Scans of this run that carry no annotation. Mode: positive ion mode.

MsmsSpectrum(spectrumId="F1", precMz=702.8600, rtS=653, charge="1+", masses=[60.8978, 90.9766, 136.0345, 158.9639, 226.9515, 294.9383, 308.1141, 317.8835, 362.9242], heights=[0.042, 0.630, 0.048, 0.745, 1.000, 0.062, 0.052, 0.066, 0.064])

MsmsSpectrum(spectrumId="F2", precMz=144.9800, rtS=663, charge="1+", masses=[62.9294, 103.9555, 121.9661, 144.9821], heights=[0.168, 0.120, 1.000, 0.075])

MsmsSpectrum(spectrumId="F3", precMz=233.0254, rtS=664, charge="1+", masses=[82.0855, 87.9771, 104.0083, 104.1349, 105.0037, 147.0136, 174.1271, 195.0095, 213.1099, 225.1203], heights=[0.054, 0.598, 1.000, 0.044, 0.054, 0.323, 0.056, 0.045, 0.051, 0.047])

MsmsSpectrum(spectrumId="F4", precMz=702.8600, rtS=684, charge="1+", masses=[90.9768, 158.9642, 226.9516, 362.9250, 411.3931, 468.4077], heights=[0.634, 0.517, 1.000, 0.054, 0.067, 0.056])

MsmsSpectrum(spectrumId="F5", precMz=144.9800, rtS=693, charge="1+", masses=[62.9294, 103.9555, 121.9661, 144.9820], heights=[0.181, 0.129, 1.000, 0.081])

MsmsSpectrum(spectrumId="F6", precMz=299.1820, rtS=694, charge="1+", masses=[90.9765, 118.0065, 162.9977, 299.1822], heights=[0.106, 0.095, 0.176, 1.000])

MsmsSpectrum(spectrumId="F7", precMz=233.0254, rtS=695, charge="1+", masses=[62.9819, 87.9771, 97.8684, 104.0082, 105.0033, 147.0140], heights=[0.042, 0.553, 0.043, 1.000, 0.075, 0.253])

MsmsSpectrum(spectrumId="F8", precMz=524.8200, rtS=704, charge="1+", masses=[64.9778, 90.9768, 137.9719, 184.8892, 252.8761, 320.8625, 371.0668, 460.0128], heights=[0.059, 0.061, 0.044, 1.000, 0.614, 0.345, 0.048, 0.057])

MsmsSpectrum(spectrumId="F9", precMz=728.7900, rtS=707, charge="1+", masses=[76.9846, 158.9641, 184.8889, 231.8546, 252.8765, 320.8633, 388.8508, 456.8389, 508.6098, 549.1843, 599.2003, 707.5114], heights=[0.033, 0.035, 0.750, 0.042, 1.000, 0.702, 0.227, 0.058, 0.042, 0.037, 0.039, 0.045])

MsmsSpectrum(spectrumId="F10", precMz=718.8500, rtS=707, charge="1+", masses=[64.9777, 77.9954, 84.1017, 90.9771, 92.1232, 106.9660, 149.1462, 158.9636, 174.9531, 184.8883, 200.9529, 200.9769, 201.0001, 230.8864, 242.9414, 310.9292, 324.0055, 378.9153, 604.2607, 626.7902], heights=[0.547, 0.062, 0.064, 0.146, 0.066, 0.100, 0.080, 0.124, 1.000, 0.092, 0.555, 0.061, 0.070, 0.078, 0.117, 0.448, 0.081, 0.130, 0.091, 0.091])

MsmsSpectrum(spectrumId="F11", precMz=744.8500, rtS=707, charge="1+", masses=[64.9777, 90.9768, 158.9646, 200.9521, 226.9514, 336.9264, 404.9124], heights=[0.586, 0.065, 0.040, 1.000, 0.057, 0.241, 0.055])

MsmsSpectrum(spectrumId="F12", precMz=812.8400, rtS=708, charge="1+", masses=[64.9777, 90.9767, 158.9639, 200.9520, 223.8286, 226.9516, 336.9266, 404.9143], heights=[0.545, 0.126, 0.043, 1.000, 0.021, 0.083, 0.218, 0.031])

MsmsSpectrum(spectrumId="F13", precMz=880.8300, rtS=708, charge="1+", masses=[64.9779, 65.9548, 90.9768, 200.9520, 274.1417, 317.7214, 336.9257, 517.1497, 716.5192], heights=[0.478, 0.040, 0.114, 1.000, 0.057, 0.054, 0.231, 0.055, 0.063])

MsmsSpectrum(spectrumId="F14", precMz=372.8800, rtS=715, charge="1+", masses=[64.9777, 90.9766, 158.9639, 244.9370], heights=[0.241, 1.000, 0.103, 0.051])

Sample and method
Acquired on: Q Exactive
Preparation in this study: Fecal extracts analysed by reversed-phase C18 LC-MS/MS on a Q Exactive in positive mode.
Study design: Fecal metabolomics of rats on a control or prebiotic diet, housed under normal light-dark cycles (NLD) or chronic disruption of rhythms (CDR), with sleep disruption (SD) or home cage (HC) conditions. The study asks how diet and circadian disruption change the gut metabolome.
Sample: run type: standard
Project: ONR Primary - Rat - fecal
Repository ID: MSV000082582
